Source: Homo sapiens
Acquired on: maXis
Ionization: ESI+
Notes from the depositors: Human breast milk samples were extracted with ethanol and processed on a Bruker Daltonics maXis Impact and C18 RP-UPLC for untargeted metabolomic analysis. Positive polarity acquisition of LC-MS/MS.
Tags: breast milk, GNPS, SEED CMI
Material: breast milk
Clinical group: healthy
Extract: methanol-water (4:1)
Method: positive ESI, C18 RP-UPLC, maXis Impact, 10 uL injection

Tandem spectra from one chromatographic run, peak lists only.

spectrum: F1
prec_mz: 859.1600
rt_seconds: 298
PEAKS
226.1181,1.00
323.1700,0.42
183.1498,0.40
211.1428,0.32
226.1550,0.31
507.2210,0.28
101.0707,0.24
129.1023,0.23
110.0724,0.22
354.1784,0.22
598.3084,0.21
198.1218,0.21
729.4178,0.20
453.2474,0.19
339.2025,0.18
511.2845,0.18
257.1234,0.17
200.1395,0.17
663.4219,0.17
169.1366,0.17
212.1450,0.17
217.1314,0.16
240.0961,0.16
436.2538,0.15
493.2793,0.15
604.3306,0.15
624.3646,0.14
245.1288,0.14
115.0883,0.13
625.3741,0.13
227.1195,0.13
228.1335,0.12
185.1257,0.12
421.2826,0.12
327.1648,0.11
470.2551,0.11

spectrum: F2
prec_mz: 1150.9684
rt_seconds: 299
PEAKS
226.1203,1.00
624.3727,0.39
436.2532,0.38
183.1483,0.36
211.1452,0.34
323.1690,0.31
511.2914,0.30
212.1465,0.29
327.1631,0.28
507.2235,0.26
408.2549,0.24
227.1169,0.23
1143.6549,0.22
426.2325,0.21
598.3011,0.20
339.2024,0.18
129.1018,0.17
354.1806,0.17
448.2334,0.17
360.2132,0.16
946.5298,0.16
863.4897,0.16
1144.6365,0.16
552.3195,0.16
115.0888,0.16
697.3688,0.16
802.4371,0.15
169.1305,0.15
342.1827,0.15
412.2635,0.15
422.2427,0.14
1019.5185,0.14
729.4012,0.14
397.2243,0.13
572.8388,0.13
661.3677,0.13

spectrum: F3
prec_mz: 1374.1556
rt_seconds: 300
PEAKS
226.1192,1.00
183.1483,0.45
211.1446,0.36
110.0730,0.31
436.2576,0.31
470.2400,0.29
323.1711,0.28
598.3010,0.27
946.5374,0.23
198.1274,0.23
511.2848,0.22
257.1246,0.21
1243.2037,0.19
512.2947,0.19
1143.6470,0.18
339.2053,0.18
440.2565,0.18
661.3585,0.17
129.1024,0.17
581.2808,0.17
408.2640,0.17
1133.8105,0.16
722.4296,0.16
726.3556,0.16
624.3708,0.15
697.3563,0.14
169.1339,0.14
1059.6093,0.14
388.1572,0.14
1129.8552,0.14
721.4084,0.13
994.7501,0.13
420.2271,0.13
354.1778,0.13
508.2319,0.13
340.2043,0.12

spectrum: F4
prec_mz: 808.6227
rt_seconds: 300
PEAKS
226.1207,1.00
183.1477,0.38
198.1224,0.27
211.1441,0.25
226.1560,0.24
268.1310,0.20
507.2240,0.19
323.1695,0.19
354.1751,0.17
261.1249,0.17
511.2780,0.16
217.1336,0.16
197.1291,0.14
115.0843,0.14
453.2426,0.14
729.4069,0.14
212.1456,0.14
436.2518,0.13
243.1490,0.13
339.2010,0.13
129.1026,0.13
305.1629,0.12
422.2445,0.12
136.0753,0.11
327.1707,0.11
199.1097,0.11
604.8344,0.11
598.3004,0.11
199.1773,0.10
437.2560,0.10
555.3226,0.10
478.2957,0.10
245.1292,0.10
324.2286,0.10
199.1497,0.10
624.3682,0.09

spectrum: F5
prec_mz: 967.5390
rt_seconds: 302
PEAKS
226.1197,1.00
183.1497,0.62
211.1436,0.44
323.1747,0.33
354.1774,0.30
624.3711,0.25
436.2559,0.23
327.1682,0.21
198.1244,0.20
470.2420,0.19
217.1358,0.18
115.0879,0.18
598.3036,0.17
507.2269,0.16
227.1194,0.16
197.1284,0.16
243.1477,0.14
339.1985,0.14
453.2455,0.14
325.1860,0.14
294.1829,0.13
533.3203,0.13
242.1512,0.12
356.1910,0.12
408.2616,0.12
697.3642,0.12
905.4788,0.11
946.5386,0.11
511.2912,0.11
101.0774,0.11
226.1547,0.11
606.3558,0.11
245.1273,0.11
572.3328,0.11
552.3185,0.11
440.2507,0.11

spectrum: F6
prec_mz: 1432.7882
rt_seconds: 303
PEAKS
226.1178,1.00
436.2523,0.44
470.2389,0.36
511.2857,0.34
183.1514,0.33
624.3699,0.33
598.3050,0.32
323.1739,0.28
211.1476,0.26
507.2279,0.21
893.9816,0.20
640.3908,0.19
1143.6488,0.19
484.7844,0.19
1430.2401,0.19
905.4922,0.19
1190.6906,0.19
408.2566,0.18
1190.4149,0.18
388.1615,0.18
893.4822,0.17
1016.0775,0.16
440.2522,0.16
1354.7543,0.16
453.2330,0.15
533.3138,0.15
583.8326,0.15
198.1235,0.15
227.1257,0.15
354.1746,0.15
1428.3915,0.14
377.2208,0.14
771.4607,0.14
625.3582,0.14
575.3325,0.14
1430.1001,0.14

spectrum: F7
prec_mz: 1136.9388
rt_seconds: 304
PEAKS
226.1157,1.00
211.1437,0.68
323.1672,0.31
183.1497,0.25
436.2578,0.23
169.1341,0.22
260.1033,0.18
120.0808,0.17
437.2232,0.16
507.2315,0.16
197.1267,0.15
356.1967,0.15
422.2417,0.14
327.1711,0.14
396.2285,0.14
640.3644,0.13
624.3715,0.13
471.2506,0.12
452.2872,0.11
136.0810,0.11
453.2455,0.11
110.0701,0.11
205.0986,0.11
198.1205,0.11
338.1795,0.11
227.1218,0.11
464.2183,0.11
663.4089,0.11
572.3304,0.10
1068.5894,0.10
372.7100,0.10
1062.9661,0.10
257.1218,0.10
623.3817,0.10
946.5301,0.10
1078.2567,0.10

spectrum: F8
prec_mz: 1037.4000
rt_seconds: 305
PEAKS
226.1180,1.00
183.1483,0.58
211.1432,0.56
436.2528,0.45
323.1699,0.43
217.1310,0.33
198.1236,0.29
410.2387,0.24
470.2420,0.23
257.1224,0.23
453.2426,0.22
342.1851,0.20
452.2830,0.18
110.0741,0.17
212.1390,0.17
340.1659,0.16
566.3148,0.16
141.1028,0.15
473.2383,0.15
776.4676,0.15
308.1602,0.14
809.4411,0.14
862.4708,0.14
197.1275,0.14
354.1727,0.13
511.2865,0.13
226.1521,0.13
327.1697,0.13
339.2035,0.13
598.3015,0.13
629.3292,0.13
129.1019,0.13
437.2611,0.13
268.1648,0.12
474.2744,0.12
599.3024,0.12

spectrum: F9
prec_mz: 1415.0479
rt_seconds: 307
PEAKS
226.1185,1.00
341.1806,0.58
436.2550,0.34
453.2444,0.34
354.1830,0.30
309.1795,0.24
553.3180,0.22
183.1491,0.21
1246.6682,0.19
552.3066,0.19
1245.6487,0.18
211.1434,0.18
422.2671,0.16
342.1798,0.16
905.4782,0.15
785.4462,0.13
1408.6769,0.13
1059.6292,0.12
624.3710,0.12
198.1212,0.12
323.1751,0.12
282.1795,0.12
806.4092,0.12
1408.1123,0.12
327.1691,0.11
339.2339,0.11
415.2516,0.11
785.9599,0.11
1143.6377,0.11
1144.6454,0.10
227.1217,0.10
356.1948,0.10
484.2641,0.10
201.1253,0.09
440.2475,0.09
466.2472,0.09

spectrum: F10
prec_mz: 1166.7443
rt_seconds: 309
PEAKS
226.1188,1.00
183.1496,0.50
436.2568,0.47
211.1451,0.40
323.1701,0.39
511.2885,0.33
1059.6206,0.27
598.3015,0.22
470.2469,0.21
1143.6505,0.20
327.1665,0.19
110.0715,0.18
862.4769,0.17
624.3797,0.16
487.2700,0.16
354.1789,0.16
640.3748,0.16
226.1539,0.15
242.1487,0.15
697.3683,0.15
533.3156,0.14
169.1327,0.13
339.2012,0.13
753.4432,0.13
863.4739,0.12
1060.6163,0.12
947.5306,0.12
1016.0842,0.12
572.3192,0.12
260.1071,0.12
129.1037,0.12
640.8798,0.11
397.2236,0.11
534.3668,0.11
426.2338,0.11
257.1291,0.11

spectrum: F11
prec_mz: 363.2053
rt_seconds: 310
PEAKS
237.1016,1.00
219.0895,0.20
255.1132,0.12
201.0794,0.10
105.0351,0.08
239.1143,0.07
149.0112,0.06
97.0559,0.05
245.9513,0.05
238.1031,0.05
149.0305,0.04
211.9327,0.04
323.0581,0.04
259.1786,0.04
235.0121,0.04
300.9131,0.04
324.9751,0.04

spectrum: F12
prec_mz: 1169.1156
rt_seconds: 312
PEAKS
226.1190,1.00
183.1498,0.87
323.1703,0.55
211.1466,0.52
436.2546,0.44
753.4438,0.38
511.2808,0.35
257.1217,0.34
624.3713,0.33
226.1550,0.29
198.1252,0.27
862.4707,0.26
470.2445,0.24
1143.6436,0.23
1059.6309,0.23
260.1076,0.23
754.4445,0.22
598.3042,0.22
327.1736,0.21
640.3682,0.21
697.3754,0.21
437.2636,0.21
533.3085,0.21
440.2486,0.20
309.1553,0.20
1060.6284,0.20
663.3972,0.20
453.2453,0.19
212.1528,0.19
280.1744,0.19
640.8741,0.19
169.1332,0.18
784.9385,0.18
448.2218,0.18
282.1835,0.18
426.2343,0.17

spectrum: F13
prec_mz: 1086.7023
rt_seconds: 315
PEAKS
226.1181,1.00
211.1440,0.38
436.2572,0.38
268.1295,0.35
183.1502,0.32
381.2119,0.25
286.1431,0.23
354.1743,0.23
327.1634,0.20
323.1701,0.18
470.2434,0.17
399.2226,0.17
624.3715,0.16
697.3700,0.16
453.2454,0.15
355.1828,0.15
426.2399,0.14
371.2308,0.14
862.4717,0.14
197.1309,0.14
922.4954,0.13
309.1527,0.13
511.2924,0.13
598.2918,0.12
507.2292,0.12
1060.6052,0.12
939.5323,0.12
212.1485,0.12
198.1230,0.11
101.0719,0.11
324.1722,0.11
663.4211,0.11
845.4138,0.10
533.3121,0.10
397.2282,0.10
227.1249,0.10

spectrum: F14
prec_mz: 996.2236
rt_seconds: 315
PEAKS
226.1212,1.00
183.1493,0.52
436.2551,0.51
211.1471,0.49
323.1736,0.38
354.1758,0.32
624.3714,0.24
697.3684,0.23
268.1314,0.23
598.3033,0.22
453.2474,0.21
198.1239,0.21
511.2876,0.21
327.1619,0.20
245.1293,0.20
946.5301,0.19
596.3801,0.18
729.4085,0.18
663.4095,0.18
227.1199,0.18
342.1879,0.17
197.1249,0.17
286.1453,0.17
309.1548,0.16
922.4910,0.16
381.2111,0.16
324.2284,0.16
242.1516,0.15
185.0918,0.15
661.3804,0.14
169.1357,0.14
260.1123,0.14
533.2986,0.13
217.1353,0.13
388.1662,0.13
487.2584,0.13

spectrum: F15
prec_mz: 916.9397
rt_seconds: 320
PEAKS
226.1190,1.00
211.1439,0.49
183.1488,0.46
323.1739,0.44
354.1762,0.31
511.2790,0.28
327.1685,0.26
552.3209,0.22
198.1243,0.22
115.0856,0.21
624.3787,0.21
325.1958,0.19
436.2572,0.18
197.1286,0.17
453.2424,0.17
640.3698,0.16
181.0994,0.16
169.0947,0.16
245.1277,0.15
217.1326,0.15
625.3699,0.15
212.1537,0.14
136.0741,0.14
298.2094,0.14
444.2355,0.14
227.1197,0.14
268.1355,0.14
862.4810,0.14
324.2251,0.13
788.4144,0.13
873.5525,0.12
252.1113,0.12
268.1633,0.12
397.2132,0.12
282.1830,0.12
261.1334,0.11

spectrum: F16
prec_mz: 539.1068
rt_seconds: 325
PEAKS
539.1108,1.00
480.0956,0.18
223.0419,0.09
272.8411,0.08
411.0826,0.08
381.0236,0.08
389.3566,0.07
450.2150,0.07
312.0117,0.07
306.9754,0.07
392.0778,0.07
284.9112,0.07
451.1196,0.07
300.1442,0.06
374.0914,0.06
435.4877,0.06
158.9353,0.06
287.9807,0.06
404.1994,0.06
299.0820,0.06
151.9446,0.06
241.0431,0.06
408.9942,0.06
212.9408,0.06
260.9876,0.06
280.0402,0.06
481.1089,0.06
437.1292,0.06
446.1740,0.06
245.0837,0.06
250.9979,0.06
511.1225,0.06
188.9643,0.06
378.0193,0.06
399.0198,0.06
504.8970,0.06

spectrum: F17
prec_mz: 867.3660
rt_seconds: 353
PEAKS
453.1695,1.00
454.1707,0.27
455.1712,0.14
437.1886,0.06
159.0900,0.06

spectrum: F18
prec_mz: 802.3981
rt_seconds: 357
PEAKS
337.2735,1.00
556.3012,0.85
220.0396,0.34
338.2759,0.34
152.0688,0.20
538.2922,0.17
586.3108,0.16
557.3059,0.14
604.3219,0.13
188.0912,0.11
184.0732,0.10
276.0614,0.07
170.0863,0.07
339.2731,0.07
473.9172,0.06
766.3833,0.06
106.0650,0.06
158.9127,0.06
612.0747,0.06
558.3203,0.06
294.0821,0.06
288.9011,0.06
169.0230,0.05
131.0054,0.05
122.0643,0.05
191.1940,0.05
341.0306,0.05
181.0985,0.05
628.6521,0.05
296.1863,0.05
549.4928,0.05
366.9742,0.05
396.0062,0.05
452.2405,0.05
539.3080,0.05
676.0596,0.05

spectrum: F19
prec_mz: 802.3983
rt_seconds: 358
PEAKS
556.3033,1.00
337.2765,0.89
557.3109,0.35
538.2856,0.28
338.2755,0.27
586.3094,0.24
152.0686,0.19
294.0747,0.17
604.3201,0.17
188.0907,0.16
184.0701,0.10
140.0697,0.09
170.0798,0.09
206.1020,0.09
478.2963,0.08
587.3058,0.08
220.0390,0.08
605.3318,0.08
539.2916,0.07
558.3225,0.06
351.9595,0.05
324.0984,0.05
460.2843,0.05
350.1415,0.05
766.3716,0.05
115.0384,0.05
802.4017,0.05
325.0191,0.04
556.4283,0.04
295.1512,0.04
372.0362,0.04
417.2618,0.04
295.1142,0.04

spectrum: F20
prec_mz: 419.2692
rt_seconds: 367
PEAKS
265.1325,1.00
247.1212,0.55
229.1109,0.19
211.1019,0.12
283.1426,0.12
266.1353,0.08
248.1268,0.07
419.2644,0.04

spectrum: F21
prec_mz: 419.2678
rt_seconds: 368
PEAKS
265.1312,1.00
247.1230,0.40
229.1113,0.16
283.1412,0.14
211.1020,0.09
266.1328,0.08

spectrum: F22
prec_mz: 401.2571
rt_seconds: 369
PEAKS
265.1317,1.00
247.1213,0.73
266.1354,0.32
229.1095,0.12
309.1841,0.12
283.1465,0.10
227.0877,0.09
211.0989,0.09
116.9850,0.08
257.0724,0.08
231.0997,0.08
284.1504,0.08
149.0566,0.07
355.2925,0.07
307.1396,0.07
246.9836,0.07
327.1857,0.07
249.1331,0.06
201.0189,0.06
297.1750,0.06
156.0945,0.06
245.9511,0.06
379.1923,0.06
325.1668,0.06
341.0504,0.06
185.0543,0.06
253.8125,0.06
360.2397,0.05

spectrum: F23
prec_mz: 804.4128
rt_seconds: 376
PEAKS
339.2900,1.00
558.3169,0.62
340.2891,0.26
559.3142,0.21
540.3091,0.18
588.3287,0.14
152.0704,0.13
220.0401,0.11
341.2964,0.11
606.3649,0.09
804.4048,0.07
606.3338,0.07
480.3168,0.07
589.3439,0.06
250.0487,0.06
286.0639,0.05
663.9006,0.05
526.4008,0.05
275.9990,0.05
373.0678,0.05
640.9583,0.05
541.3070,0.05
726.9955,0.05
437.1961,0.05
510.0156,0.04
165.1647,0.04
228.0588,0.04
399.2963,0.04

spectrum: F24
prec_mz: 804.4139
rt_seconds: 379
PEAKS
339.2903,1.00
558.3187,0.66
340.2951,0.23
294.0753,0.23
559.3195,0.20
540.3091,0.20
122.0591,0.16
250.0497,0.15
140.0716,0.15
188.0903,0.13
184.0755,0.12
615.3893,0.10
541.2969,0.10
207.9950,0.09
570.3192,0.09
571.3232,0.08
106.0717,0.08
206.1043,0.08
558.3871,0.08
687.3041,0.08
138.0541,0.07
152.0768,0.07
220.0388,0.07
589.0346,0.06
100.9528,0.06
636.5109,0.06
604.6747,0.06
588.3412,0.06
123.0625,0.06
675.1125,0.06
699.4676,0.06
325.1034,0.06
669.0840,0.06
154.0814,0.06
97.0713,0.06
153.0234,0.05

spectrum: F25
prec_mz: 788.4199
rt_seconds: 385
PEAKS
542.3255,1.00
184.0741,0.46
543.3270,0.37
603.5410,0.27
276.0659,0.26
185.0785,0.20
188.0904,0.19
152.0694,0.18
220.0329,0.16
122.0618,0.14
572.3284,0.11
605.5454,0.11
544.3409,0.10
221.0437,0.10
590.3450,0.09
109.1023,0.08
604.5269,0.07
573.3404,0.07
259.0917,0.06
480.2944,0.06
404.9911,0.06
512.3401,0.06
386.0774,0.06
418.1743,0.06
786.6023,0.06
339.0363,0.06
81.0691,0.06
546.2347,0.06
136.0604,0.05
531.3830,0.05
406.1891,0.05
511.3233,0.05
514.7321,0.05
237.9303,0.05
292.3091,0.05
357.2809,0.05

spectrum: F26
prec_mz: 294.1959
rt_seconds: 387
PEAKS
275.1528,1.00
149.0151,0.32
239.1320,0.25
131.0010,0.24
167.0233,0.23
257.1411,0.21
223.0484,0.20
276.1565,0.12
109.1005,0.11
257.2052,0.10
203.0471,0.04
99.0251,0.04
148.1175,0.04
82.9809,0.04

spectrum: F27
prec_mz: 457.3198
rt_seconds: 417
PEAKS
275.1530,1.00
293.1636,0.55
257.1429,0.21
239.1324,0.15
276.1581,0.15
294.1699,0.07
311.1747,0.06
277.1823,0.06

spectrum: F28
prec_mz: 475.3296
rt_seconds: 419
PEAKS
275.1526,1.00
293.1631,0.51
257.1396,0.17
276.1554,0.11
294.1661,0.07
311.1689,0.07
239.1296,0.06

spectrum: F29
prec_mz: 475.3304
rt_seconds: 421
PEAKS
275.1530,1.00
293.1638,0.53
257.1436,0.24
276.1582,0.17
239.1343,0.11
294.1663,0.08
197.0929,0.05

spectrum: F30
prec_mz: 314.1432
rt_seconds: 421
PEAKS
275.1522,1.00
293.1649,0.64
239.1304,0.24
149.0619,0.22
257.1417,0.21
276.1642,0.16
105.0330,0.16
309.1371,0.14
178.9782,0.11
116.9719,0.10
174.9998,0.10
164.9959,0.09
186.9993,0.08
269.1012,0.08
271.0939,0.08
311.1805,0.07
121.1049,0.07
271.1264,0.07
240.1317,0.07
215.0164,0.07
196.0131,0.07
189.1688,0.07
242.0999,0.07
124.9866,0.07
203.0201,0.07
258.1403,0.06
201.0404,0.06
183.0849,0.06
212.9335,0.06
231.1250,0.06
242.1355,0.06
167.0314,0.06
163.0246,0.06
187.0659,0.06
293.6772,0.06
132.0914,0.05
